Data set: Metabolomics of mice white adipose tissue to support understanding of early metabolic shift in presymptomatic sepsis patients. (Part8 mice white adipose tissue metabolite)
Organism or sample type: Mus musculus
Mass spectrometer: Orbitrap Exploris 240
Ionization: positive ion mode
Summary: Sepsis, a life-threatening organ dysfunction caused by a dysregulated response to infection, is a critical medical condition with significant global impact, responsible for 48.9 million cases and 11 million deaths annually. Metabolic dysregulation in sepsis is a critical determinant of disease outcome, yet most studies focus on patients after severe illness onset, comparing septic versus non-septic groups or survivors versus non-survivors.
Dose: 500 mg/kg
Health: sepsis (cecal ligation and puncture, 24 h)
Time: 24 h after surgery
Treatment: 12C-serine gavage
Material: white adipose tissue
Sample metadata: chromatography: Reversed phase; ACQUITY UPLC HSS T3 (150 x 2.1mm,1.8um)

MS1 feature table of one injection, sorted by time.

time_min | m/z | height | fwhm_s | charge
6.97 | 180.102 | 7.3e4 | 15 | -
6.97 | 434.032 | 6.3e4 | 5 | -
6.99 | 672.977 | 1.9e5 | 3 | -
6.99 | 933.462 | 1.5e5 | 5 | -
6.99 | 784.491 | 1.3e5 | 3 | -
6.99 | 213.147 | 9.1e4 | 4 | -
6.99 | 151.075 | 8.5e4 | 5 | -
6.99 | 260.186 | 8.0e4 | 3 | -
7.00 | 392.749 | 2.1e5 | 3 | -
7.00 | 179.070 | 1.1e5 | 5 | -
7.01 | 242.223 | 1.9e5 | 3 | -
7.01 | 342.189 | 1.6e5 | 3 | -
7.01 | 452.278 | 1.6e5 | 3 | -
7.01 | 460.312 | 8.0e4 | 3 | -
7.01 | 578.709 | 5.9e4 | 5 | -
7.01 | 198.185 | 5.8e4 | 9 | -
7.02 | 277.128 | 3.7e5 | 3 | -
7.02 | 252.207 | 3.4e5 | 3 | -
7.02 | 195.099 | 3.1e5 | 3 | -
7.02 | 219.123 | 2.7e5 | 3 | -
7.02 | 788.914 | 2.4e5 | 3 | -
7.02 | 299.110 | 2.4e5 | 3 | -
7.02 | 294.155 | 2.1e5 | 3 | -
7.02 | 788.747 | 1.8e5 | 3 | 3
7.02 | 240.121 | 1.4e5 | 3 | -
7.02 | 789.249 | 1.4e5 | 3 | -
7.02 | 281.196 | 1.4e5 | 7 | -
7.02 | 157.086 | 1.3e5 | 3 | -
7.02 | 535.345 | 1.1e5 | 8 | 2
7.02 | 175.096 | 1.1e5 | 3 | -
7.02 | 197.078 | 1.1e5 | 3 | -
7.02 | 241.105 | 1.0e5 | 4 | -
7.02 | 259.118 | 9.1e4 | 3 | -
7.02 | 173.081 | 8.9e4 | 3 | -
7.02 | 131.961 | 7.7e4 | 35 | -
7.02 | 189.112 | 7.6e4 | 3 | -
7.02 | 352.160 | 7.1e4 | 3 | -
7.02 | 135.969 | 5.8e4 | 9 | -
7.02 | 203.128 | 5.8e4 | 5 | -
7.02 | 246.862 | 5.8e4 | 7 | -
7.03 | 227.212 | 3.0e5 | 3 | -
7.03 | 294.215 | 2.4e5 | 3 | -
7.03 | 116.107 | 2.4e5 | 4 | -
7.03 | 209.041 | 2.1e5 | 3 | -
7.03 | 474.291 | 1.2e5 | 3 | -
7.03 | 117.070 | 1.1e5 | 3 | -
7.03 | 72.044 | 8.2e4 | 103 | -
7.03 | 168.919 | 6.6e4 | 11 | -
7.04 | 212.176 | 3.7e5 | 3 | -
7.04 | 99.044 | 1.7e5 | 10 | -
7.04 | 143.118 | 1.2e5 | 3 | -
7.04 | 231.159 | 1.1e5 | 5 | -
7.04 | 249.170 | 9.7e4 | 6 | -
7.04 | 217.068 | 8.1e4 | 55 | -
7.04 | 159.102 | 6.6e4 | 9 | -
7.04 | 251.126 | 6.3e4 | 8 | -
7.05 | 111.117 | 3.8e5 | 3 | -
7.05 | 69.070 | 2.8e5 | 3 | -
7.05 | 266.223 | 2.3e5 | 3 | -
7.05 | 169.120 | 2.2e5 | 3 | -
7.05 | 131.070 | 6.3e4 | 10 | -
7.05 | 125.032 | 6.2e4 | 7 | -
7.06 | 141.091 | 2.6e5 | 18 | -
7.06 | 158.118 | 2.2e5 | 3 | -
7.06 | 123.080 | 1.9e5 | 39 | -
7.06 | 213.110 | 1.7e5 | 4 | -
7.06 | 245.100 | 1.3e5 | 83 | -
7.06 | 271.115 | 1.2e5 | 7 | -
7.06 | 342.249 | 1.1e5 | 5 | -
7.06 | 166.123 | 1.1e5 | 3 | -
7.06 | 228.159 | 9.7e4 | 3 | -
7.06 | 181.086 | 8.4e4 | 19 | -
7.06 | 243.122 | 7.5e4 | 17 | -
7.06 | 294.118 | 6.6e4 | 3 | -
7.06 | 83.049 | 6.5e4 | 7 | -
7.06 | 163.112 | 6.5e4 | 5 | -
7.06 | 166.086 | 6.2e4 | 24 | -
7.07 | 325.222 | 6.5e5 | 5 | 1
7.07 | 453.344 | 4.6e5 | 3 | -
7.07 | 347.204 | 1.4e5 | 5 | -
7.07 | 221.138 | 1.3e5 | 5 | -
7.07 | 88.112 | 7.4e4 | 60 | -
7.07 | 209.154 | 5.7e4 | 8 | -
7.09 | 339.228 | 1.8e5 | 3 | -
7.11 | 88.022 | 5.8e5 | 3 | -
7.11 | 263.149 | 2.1e5 | 3 | -
7.11 | 207.099 | 1.5e5 | 5 | -
7.11 | 566.428 | 1.5e5 | 3 | -
7.11 | 278.888 | 9.9e4 | 64 | -
7.12 | 228.232 | 3.1e5 | 4 | -
7.12 | 245.138 | 3.0e5 | 3 | -
7.12 | 285.131 | 1.9e5 | 3 | -
7.12 | 702.390 | 1.1e5 | 3 | -
7.12 | 386.275 | 1.1e5 | 4 | -
7.12 | 180.102 | 6.8e4 | 3 | -
7.13 | 306.155 | 2.6e5 | 3 | -
7.13 | 343.136 | 1.6e5 | 3 | -
7.13 | 311.110 | 1.4e5 | 3 | -
7.13 | 229.107 | 1.3e5 | 3 | -
7.13 | 90.091 | 9.8e4 | 49 | -
